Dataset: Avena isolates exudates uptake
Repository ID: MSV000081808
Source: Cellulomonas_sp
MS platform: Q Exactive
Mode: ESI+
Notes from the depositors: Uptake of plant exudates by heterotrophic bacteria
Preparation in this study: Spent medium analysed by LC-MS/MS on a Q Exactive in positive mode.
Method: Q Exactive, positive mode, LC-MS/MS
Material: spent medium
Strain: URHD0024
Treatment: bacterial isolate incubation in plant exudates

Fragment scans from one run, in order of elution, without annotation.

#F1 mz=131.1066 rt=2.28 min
59.050|100, 57.071|61, 103.055|10, 87.045|5, 55.055|4,
53.003|4, 91.055|3, 86.098|3

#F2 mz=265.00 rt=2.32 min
241.988|100, 223.978|42, 256.004|30, 131.071|14, 59.050|9

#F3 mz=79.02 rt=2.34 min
79.022|100, 63.999|70, 61.012|19, 62.020|5, 62.991|3

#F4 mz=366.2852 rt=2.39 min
349.259|100, 163.097|81, 209.103|72, 103.040|51, 85.102|35,
147.102|29, 71.087|28, 87.045|24, 191.092|23, 57.071|22,
59.050|21, 103.076|17, 165.113|14, 229.217|14, 350.261|11,
303.253|11, 89.061|11, 77.061|10

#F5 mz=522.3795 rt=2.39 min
469.333|100, 522.382|93, 505.355|91, 487.343|82, 451.324|45,
205.159|26, 223.170|26, 175.149|20, 506.356|17, 231.139|16,
187.149|8, 121.101|7, 470.333|7, 427.285|6, 433.310|6,
185.134|6, 421.311|6, 203.144|6

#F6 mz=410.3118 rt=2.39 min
393.286|100, 103.040|83, 103.076|74, 253.129|49, 85.102|40,
71.087|34, 410.313|30, 207.123|30, 57.071|25, 89.061|25,
133.087|22, 235.119|17, 121.087|15, 131.071|14, 394.288|14,
87.045|12, 59.050|11, 147.066|9

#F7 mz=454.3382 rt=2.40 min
103.040|100, 454.340|98, 437.312|75, 85.102|41, 71.087|34,
147.102|32, 103.076|29, 297.155|27, 89.061|25, 57.071|19,
133.086|17, 59.050|16, 251.149|16, 87.045|13, 229.216|12,
235.118|8, 273.245|7, 83.086|7

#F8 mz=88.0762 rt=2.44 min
88.077|100, 70.066|25, 72.045|22, 58.030|1

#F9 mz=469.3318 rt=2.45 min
469.333|100, 451.323|20, 191.143|11, 205.159|9, 231.139|7,
187.150|7, 233.155|7, 223.171|6, 147.118|5, 203.144|4,
215.144|4, 159.118|3, 433.313|3, 439.326|2, 133.102|2,
175.149|2, 95.087|2, 145.102|2

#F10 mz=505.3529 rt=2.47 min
469.333|100, 487.344|71, 505.350|68, 205.159|45, 451.323|40,
223.170|30, 231.139|23, 175.149|19, 307.227|18, 187.149|17,
147.117|15, 393.280|14, 185.133|8, 488.343|8, 427.284|7,
89.061|7, 95.086|7, 119.087|7

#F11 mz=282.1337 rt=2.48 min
119.050|100, 246.113|73, 132.066|71, 187.076|71, 282.134|34,
204.103|30, 264.124|28, 60.045|19, 103.040|18, 159.081|16,
84.045|16, 205.087|13, 121.066|13, 175.075|13, 117.055|7,
72.045|6, 114.056|6, 174.077|6

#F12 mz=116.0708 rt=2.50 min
116.071|100, 98.061|30, 71.050|24, 70.066|23, 55.055|17,
88.077|11, 59.050|5, 55.019|3, 69.035|2, 99.064|1

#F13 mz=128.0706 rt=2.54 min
128.071|100, 84.045|62, 82.066|25, 100.077|22, 110.061|17,
85.029|6, 83.050|5, 69.035|4, 56.051|3, 57.046|2,
85.049|2, 55.055|2, 111.045|2

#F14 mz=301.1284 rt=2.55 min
119.050|100, 129.055|23, 69.034|19, 165.076|13, 147.065|10,
301.124|7, 182.082|6, 140.071|6, 111.045|6, 265.107|5,
120.053|5, 283.118|3

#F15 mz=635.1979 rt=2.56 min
447.130|100, 327.087|47, 285.077|27, 189.076|20, 129.055|20,
171.066|16, 635.199|15, 111.045|12, 448.133|10, 69.035|9,
83.050|9, 85.029|8, 297.076|8, 429.121|7, 515.159|6,
351.087|5, 71.050|5, 328.091|4

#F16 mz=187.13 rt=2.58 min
88.022|100, 187.127|97, 83.087|11, 69.035|5, 105.049|4,
142.069|4, 145.102|4, 70.066|3

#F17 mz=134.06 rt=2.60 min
134.061|100, 106.066|32, 91.055|14, 79.055|13, 116.050|7,
106.087|6, 105.071|6, 88.076|3, 116.071|3, 107.050|2,
107.086|2, 110.123|2, 104.050|1, 72.046|1

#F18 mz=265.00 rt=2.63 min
241.988|100, 223.977|36, 256.004|27, 150.078|12, 129.055|4,
69.035|3

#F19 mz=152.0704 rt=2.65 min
134.061|100, 133.053|19, 120.045|18, 152.071|11, 104.050|8,
105.058|7, 135.064|5, 80.050|4

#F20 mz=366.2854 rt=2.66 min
349.259|100, 209.103|76, 163.097|68, 103.040|57, 147.102|45,
85.102|37, 71.087|33, 57.071|30, 191.091|23, 59.050|15,
91.055|12, 229.217|12, 87.045|12, 165.112|10, 83.086|7,
138.038|7, 217.827|6, 262.818|6

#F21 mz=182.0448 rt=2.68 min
182.046|100, 164.035|33, 154.050|26, 136.040|14, 108.045|9,
110.061|8, 100.051|5, 95.014|4, 95.050|2, 83.086|2,
123.081|2, 163.050|2, 121.102|1, 137.043|1, 121.065|1

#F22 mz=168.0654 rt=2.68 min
150.056|100, 168.066|27, 85.066|11, 151.059|6, 122.060|3

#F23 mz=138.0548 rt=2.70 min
138.056|100, 110.061|61, 111.045|41, 120.045|16, 121.029|11,
82.066|10, 67.055|10, 65.040|9, 93.071|5, 83.061|4,
83.087|4, 95.086|3, 121.053|3, 81.071|2, 111.081|2,
118.155|2

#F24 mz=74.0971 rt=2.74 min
74.097|100, 58.030|12, 56.051|2, 57.035|1, 58.066|1,
62.038|1

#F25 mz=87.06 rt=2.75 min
87.056|100, 70.066|15, 59.061|2, 70.030|1

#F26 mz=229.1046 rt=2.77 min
229.105|100, 176.023|3, 111.030|2

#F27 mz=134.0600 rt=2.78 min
134.061|100, 106.066|34, 91.055|16, 116.050|11, 79.055|10,
104.050|4, 109.065|2, 124.052|2, 105.034|2, 105.058|1,
53.040|1, 120.045|1, 132.045|1, 107.050|1, 107.069|1,
95.050|1

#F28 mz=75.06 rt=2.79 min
58.030|100, 75.056|35

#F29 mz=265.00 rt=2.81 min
241.988|100, 223.978|43, 256.004|36

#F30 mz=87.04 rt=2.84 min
70.066|100, 59.061|4

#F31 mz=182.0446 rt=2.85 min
182.046|100, 164.035|44, 154.051|27, 136.040|18, 108.045|9,
110.061|7, 163.051|4, 95.014|4, 100.051|3, 71.050|3,
165.038|3, 164.071|1

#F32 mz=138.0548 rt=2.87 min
138.055|100, 110.061|58, 111.045|46, 120.045|18, 82.066|15,
67.055|7, 65.040|7, 93.034|6, 121.053|3, 95.037|3,
83.086|3, 81.071|3, 80.051|2, 121.040|2, 69.035|2,
55.055|2, 97.030|2, 95.086|2

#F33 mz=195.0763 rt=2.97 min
195.077|100, 125.072|82, 89.061|27, 153.066|21, 133.087|11,
178.051|8, 164.995|3

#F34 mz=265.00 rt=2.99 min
241.989|100, 223.978|46, 256.004|34

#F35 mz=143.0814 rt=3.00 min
143.082|100, 72.082|14, 96.082|12, 97.077|4, 68.050|3,
60.046|3, 83.086|2, 97.084|1, 97.102|1, 98.061|1,
126.056|1

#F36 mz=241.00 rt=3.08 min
213.993|100, 223.978|43, 232.004|42, 103.076|15, 224.127|12,
73.030|9

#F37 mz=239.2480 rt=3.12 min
239.249|100, 133.087|5, 89.061|3, 73.029|3, 103.039|2,
91.055|1, 85.061|1, 94.069|1

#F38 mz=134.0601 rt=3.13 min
134.061|100, 106.066|28, 91.055|20, 79.055|16, 116.050|14,
116.071|8, 104.050|4, 107.050|3, 92.072|3, 74.061|3,
105.071|3, 119.060|2, 72.082|2, 127.844|2, 53.040|2

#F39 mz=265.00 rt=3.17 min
241.988|100, 223.978|36, 256.004|32

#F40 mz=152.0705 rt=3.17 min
134.061|100, 152.071|22, 133.053|16, 120.045|13, 59.074|12,
58.066|10, 135.044|10, 105.058|8, 135.064|4, 104.050|4

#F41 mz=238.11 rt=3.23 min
238.108|100, 103.040|53, 104.043|3, 89.060|2, 59.050|2

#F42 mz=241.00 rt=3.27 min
213.993|100, 232.004|51, 223.978|37, 222.111|11, 73.029|11

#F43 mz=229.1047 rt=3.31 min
229.105|100, 170.082|19, 128.072|4, 79.888|3, 98.887|3

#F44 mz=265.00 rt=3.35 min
241.988|100, 223.978|42, 256.004|33

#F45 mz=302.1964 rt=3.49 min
302.197|100, 102.092|48, 123.118|10, 66.924|2, 81.071|2

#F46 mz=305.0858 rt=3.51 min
159.028|100, 305.085|24, 219.175|16

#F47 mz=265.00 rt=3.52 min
241.988|100, 223.978|49, 256.004|36

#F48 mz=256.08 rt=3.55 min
174.150|100, 256.083|63, 196.062|13, 238.073|5, 193.187|4,
52.063|3, 76.910|3, 85.091|3

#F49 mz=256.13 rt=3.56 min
174.150|100, 256.132|29, 196.061|23, 156.139|6, 238.073|4,
190.050|4, 175.154|4, 98.098|4

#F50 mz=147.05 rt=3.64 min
87.020|100, 130.025|83, 104.046|36, 61.041|30, 123.965|29,
87.045|16, 119.050|3

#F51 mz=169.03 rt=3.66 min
152.007|100, 128.071|14, 83.022|10, 152.071|9, 151.086|9,
150.055|8, 84.938|6, 73.904|6

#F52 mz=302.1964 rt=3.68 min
302.197|100, 102.092|52, 123.117|13, 62.061|3

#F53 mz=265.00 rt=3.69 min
241.988|100, 223.978|38, 256.004|31, 134.061|7

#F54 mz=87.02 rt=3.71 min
69.993|100, 87.020|47, 70.066|26

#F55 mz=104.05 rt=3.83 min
61.041|100, 104.047|14, 62.930|5

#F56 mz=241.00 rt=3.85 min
213.993|100, 232.004|79, 223.978|50, 226.133|11, 183.918|10,
73.029|9, 54.986|9, 112.136|8

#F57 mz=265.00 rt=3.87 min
241.988|100, 223.978|44, 256.004|31

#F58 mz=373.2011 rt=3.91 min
355.192|100, 373.202|81, 337.180|27, 309.185|18, 356.196|9,
145.102|7, 327.196|7, 99.045|6, 257.120|5, 257.146|5,
146.955|4, 109.065|4

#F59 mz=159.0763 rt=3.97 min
159.077|100, 123.056|75, 141.066|45, 132.066|45, 93.046|43,
114.056|22, 90.056|14, 58.066|9, 96.045|8, 81.046|6,
60.045|5, 95.061|5, 87.045|5, 102.093|5, 99.056|5,
78.946|4, 141.827|4, 84.045|4

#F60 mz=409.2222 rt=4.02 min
409.223|100, 373.202|70, 391.212|48, 355.192|39, 327.194|10,
201.129|9, 337.180|8, 171.066|8, 129.055|7, 185.134|7,
173.134|7, 203.145|6, 157.102|6, 95.050|6, 175.149|6,
127.076|5, 200.825|4, 138.032|4

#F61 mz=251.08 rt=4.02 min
137.046|100, 98.985|32, 241.989|29, 232.084|18, 223.978|11,
177.054|3

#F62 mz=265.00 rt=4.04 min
241.988|100, 223.978|46, 256.004|33

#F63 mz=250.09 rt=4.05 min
137.046|100, 232.084|84, 241.988|33, 98.985|25, 223.978|12,
135.056|4

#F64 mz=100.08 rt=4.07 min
59.061|100, 100.076|37, 72.045|10, 60.046|5, 83.086|3

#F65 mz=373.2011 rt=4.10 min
355.192|100, 373.201|100, 337.180|29, 145.102|19, 327.197|16,
356.192|9, 309.186|9, 295.171|9, 189.092|8, 319.170|7,
207.103|7, 257.119|6, 227.143|6, 313.182|5, 173.097|5,
211.113|5, 99.045|5, 311.165|5

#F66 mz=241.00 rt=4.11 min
213.994|100, 223.978|49, 232.004|48, 60.046|9, 73.029|9,
158.059|8, 53.933|6

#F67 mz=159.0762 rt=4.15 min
132.066|100, 159.077|30, 60.046|19, 123.056|19, 93.046|12,
114.056|8, 141.066|8, 133.070|4

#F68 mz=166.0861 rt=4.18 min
166.087|100, 149.024|18, 88.998|2, 103.040|2, 72.046|1

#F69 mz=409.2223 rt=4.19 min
409.224|100, 391.213|39, 373.203|35, 355.192|30, 337.181|16,
327.197|8, 247.134|7, 171.066|6, 203.144|6, 129.055|6,
309.183|6, 185.133|5, 229.123|5, 186.137|5, 201.128|4,
207.881|4, 99.045|4, 174.120|4

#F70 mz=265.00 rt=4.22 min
241.988|100, 223.978|45, 256.004|32

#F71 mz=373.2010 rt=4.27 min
355.192|100, 373.202|73, 337.181|31, 309.186|18, 145.102|13,
356.196|8, 327.195|7, 207.102|7, 163.076|5, 257.117|5,
157.101|4, 311.166|4, 227.143|4, 201.128|4, 130.916|4,
284.007|3

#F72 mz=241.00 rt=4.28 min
213.994|100, 232.005|53, 223.978|35, 73.029|9, 60.046|7,
60.039|6, 58.979|6

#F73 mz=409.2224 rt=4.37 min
409.224|100, 373.202|46, 391.213|45, 355.192|40, 327.199|12,
337.182|10, 203.144|8, 201.128|7, 392.215|6, 171.066|6,
129.056|6, 343.774|5, 185.134|5, 175.149|5, 229.123|4,
95.086|4, 114.938|4, 59.955|4

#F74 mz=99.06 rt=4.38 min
81.046|100, 99.056|17, 83.086|5
